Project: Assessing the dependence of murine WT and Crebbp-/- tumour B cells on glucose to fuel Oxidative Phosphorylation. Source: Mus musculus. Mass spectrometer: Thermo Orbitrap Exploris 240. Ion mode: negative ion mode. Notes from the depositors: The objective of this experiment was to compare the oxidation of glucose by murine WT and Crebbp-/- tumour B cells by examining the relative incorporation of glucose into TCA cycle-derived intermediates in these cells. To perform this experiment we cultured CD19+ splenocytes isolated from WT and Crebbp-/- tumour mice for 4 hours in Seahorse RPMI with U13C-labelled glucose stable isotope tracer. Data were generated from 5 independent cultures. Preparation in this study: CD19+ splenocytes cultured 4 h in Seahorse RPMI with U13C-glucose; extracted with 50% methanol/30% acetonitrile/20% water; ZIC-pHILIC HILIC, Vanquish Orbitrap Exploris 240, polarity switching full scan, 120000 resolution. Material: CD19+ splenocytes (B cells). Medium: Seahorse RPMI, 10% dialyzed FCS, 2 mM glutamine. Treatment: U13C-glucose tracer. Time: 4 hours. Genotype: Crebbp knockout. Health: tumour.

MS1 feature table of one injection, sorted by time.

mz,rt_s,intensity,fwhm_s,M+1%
288.909,406,7.7e5,6,-
232.925,406,6.5e5,6,-
209.934,406,6.0e5,7,14
304.016,406,5.9e5,6,10
290.069,406,3.4e5,6,-
135.030,406,2.9e5,13,-
515.104,406,2.7e5,7,-
287.912,406,2.7e5,8,-
363.971,406,2.6e5,6,-
517.100,406,2.2e5,8,14
361.974,406,2.2e5,6,-
212.928,406,1.6e5,7,-
130.957,406,1.4e5,7,-
213.088,406,1.4e5,6,-
285.045,406,1.3e5,6,-
364.889,406,1.2e5,8,-
390.886,406,1.2e5,6,-
575.059,406,1.2e5,6,-
573.062,406,1.2e5,6,-
421.930,406,1.1e5,5,-
290.062,406,8.8e4,6,-
243.087,406,8.4e4,42,-
365.968,406,8.3e4,6,-
419.933,406,7.9e4,6,-
132.954,406,7.8e4,6,-
152.884,406,7.0e4,6,-
726.192,406,6.1e4,7,-
319.990,406,6.1e4,6,-
234.921,406,5.8e4,6,-
321.987,406,5.4e4,6,-
577.056,406,5.3e4,5,-
170.046,406,5.2e4,29,-
244.023,406,5.1e4,7,-
227.070,406,5.0e4,6,-
244.119,406,4.9e4,11,-
198.077,406,4.8e4,28,-
225.077,406,4.8e4,59,-
144.030,406,4.7e4,18,-
300.039,406,4.5e4,7,-
154.051,406,4.2e4,135,-
240.088,406,4.2e4,26,-
377.948,406,4.1e4,4,-
154.087,406,3.8e4,64,-
417.180,407,4.2e5,8,20
457.145,407,3.9e5,9,17
245.043,407,3.8e5,8,8
226.012,407,2.2e5,6,-
215.056,407,1.5e5,68,-
268.901,407,1.4e5,7,-
289.909,407,1.2e5,6,-
215.092,407,9.9e4,18,-
308.010,407,8.8e4,6,-
136.096,407,8.6e4,116,-
242.103,407,8.5e4,11,-
294.993,407,7.7e4,6,-
233.924,407,7.6e4,13,-
273.101,407,6.3e4,8,-
328.169,407,6.2e4,6,-
311.114,407,5.6e4,12,-
150.887,407,5.5e4,6,-
174.828,407,4.8e4,10,-
422.159,407,4.7e4,7,-
181.062,407,4.4e4,44,-
213.113,407,4.3e4,82,-
786.147,407,4.3e4,4,-
275.955,407,4.3e4,6,-
172.062,407,4.1e4,50,-
221.053,407,3.7e4,8,-
222.065,408,6.3e5,8,-
369.043,408,2.6e5,9,12
115.040,408,2.4e5,60,-
224.062,408,2.2e5,8,-
173.009,408,2.0e5,16,-
220.059,408,1.2e5,8,-
173.082,408,1.1e5,17,-
132.868,408,9.8e4,49,-
668.233,408,9.8e4,10,-
210.983,408,9.0e4,14,-
165.058,408,8.8e4,6,-
368.046,408,8.5e4,6,-
228.009,408,8.2e4,13,-
251.063,408,5.9e4,8,-
728.188,408,5.4e4,8,-
270.898,408,5.3e4,10,-
241.072,408,5.2e4,93,-
140.035,408,5.0e4,20,-
164.035,408,4.9e4,43,-
293.062,408,4.6e4,6,-
203.055,408,4.0e4,18,-
542.007,408,3.9e4,6,-
126.056,408,3.9e4,124,-
186.089,409,1.3e5,14,-
106.041,409,1.2e5,7,-
229.072,409,1.0e5,19,-
310.130,409,9.2e4,8,-
189.077,409,6.7e4,9,-
386.182,409,6.2e4,42,-
670.229,409,6.0e4,8,-
179.056,409,5.9e4,21,-
216.088,409,5.7e4,9,-
